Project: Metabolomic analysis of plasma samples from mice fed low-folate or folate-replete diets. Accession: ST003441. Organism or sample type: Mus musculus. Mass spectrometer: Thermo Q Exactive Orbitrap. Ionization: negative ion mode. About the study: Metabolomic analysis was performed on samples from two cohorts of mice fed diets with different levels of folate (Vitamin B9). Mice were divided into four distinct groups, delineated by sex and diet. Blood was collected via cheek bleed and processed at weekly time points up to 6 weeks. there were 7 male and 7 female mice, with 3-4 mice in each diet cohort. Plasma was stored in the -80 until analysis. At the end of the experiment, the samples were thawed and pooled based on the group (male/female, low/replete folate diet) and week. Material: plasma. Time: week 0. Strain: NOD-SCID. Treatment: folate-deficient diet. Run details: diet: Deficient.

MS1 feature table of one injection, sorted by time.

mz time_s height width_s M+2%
306.068 727 4.1e4 13 -
122.968 728 5.7e4 36 -
189.041 728 5.4e4 15 -
162.961 728 5.0e4 32 -
194.940 728 4.8e4 33 -
336.899 729 1.2e5 39 -
215.056 729 5.0e4 19 -
298.914 729 4.8e4 32 -
210.973 731 2.6e5 10 -
554.125 731 1.8e5 12 -
258.921 731 1.4e5 47 -
340.931 731 1.3e5 8 -
287.954 731 1.3e5 10 -
270.939 731 1.1e5 10 -
262.954 731 1.0e5 8 -
209.976 731 6.3e4 8 -
348.917 731 5.5e4 10 -
288.950 732 4.8e5 8 -
366.928 732 1.2e5 10 -
247.057 732 5.9e4 6 -
373.040 732 5.0e4 6 -
289.950 733 5.9e4 10 -
229.047 733 4.5e4 5 -
348.904 734 2.5e5 5 -
270.926 734 2.0e5 5 -
216.919 734 1.3e5 5 -
158.935 734 1.2e5 6 -
336.869 734 7.3e4 5 -
229.003 734 5.1e4 9 -
330.893 735 1.7e5 6 -
449.025 735 1.7e5 5 -
253.915 735 1.5e5 7 -
218.945 735 1.3e5 5 -
238.892 735 1.3e5 5 -
356.889 735 6.7e4 7 -
709.122 735 4.0e4 17 -
200.987 736 6.6e4 14 -
427.998 736 5.5e4 17 -
456.809 738 2.4e5 12 -
352.834 738 1.3e5 12 -
338.855 738 1.1e5 12 -
472.783 738 7.4e4 12 -
217.909 738 6.1e4 12 -
96.969 739 5.0e5 6 -
132.868 739 3.2e5 13 -
218.906 739 3.1e5 14 -
308.048 739 2.1e5 19 -
176.934 739 1.5e5 9 -
254.904 739 1.5e5 14 -
79.957 739 9.7e4 6 -
294.887 739 8.6e4 16 -
156.927 739 7.9e4 13 -
134.916 739 7.8e4 22 -
882.557 739 5.9e4 15 -
374.854 739 4.4e4 9 -
312.882 739 4.3e4 6 -
176.917 740 4.8e5 9 -
97.960 740 4.6e5 9 -
134.865 740 2.1e5 13 -
406.016 740 1.2e5 12 -
175.937 740 1.2e5 11 -
136.863 740 9.5e4 15 -
238.880 740 7.4e4 16 -
94.982 740 6.2e4 11 -
198.928 740 5.7e4 9 -
414.820 740 5.6e4 8 -
237.883 740 5.1e4 5 -
525.965 740 4.2e4 5 -
195.927 741 5.4e5 9 -
85.030 741 4.8e5 5 -
254.895 741 4.1e5 8 -
232.884 741 2.7e5 14 -
276.876 741 1.2e5 13 -
152.918 741 1.0e5 19 -
185.893 741 9.0e4 7 -
218.914 741 7.8e4 13 -
178.913 741 5.7e4 8 -
280.891 741 5.5e4 9 -
980.527 741 4.9e4 7 -
122.025 741 4.8e4 13 -
854.528 741 4.6e4 9 -
156.940 741 4.6e4 7 -
292.895 742 1.6e5 9 -
396.826 742 6.6e4 9 -
248.974 742 6.2e4 124 -
434.827 742 6.1e4 13 -
256.890 742 5.9e4 6 -
330.842 743 2.7e5 13 -
194.921 743 1.4e5 9 -
450.790 743 1.1e5 10 -
74.991 743 9.0e4 502 -
412.842 743 6.4e4 10 -
205.160 743 6.0e4 408 -
93.001 743 5.0e4 14 -
873.676 743 4.9e4 76 -
124.041 743 4.1e4 27 -
138.971 745 3.8e5 12 -
314.877 745 2.3e5 13 -
434.814 745 2.3e5 10 -
225.796 745 8.7e4 23 -
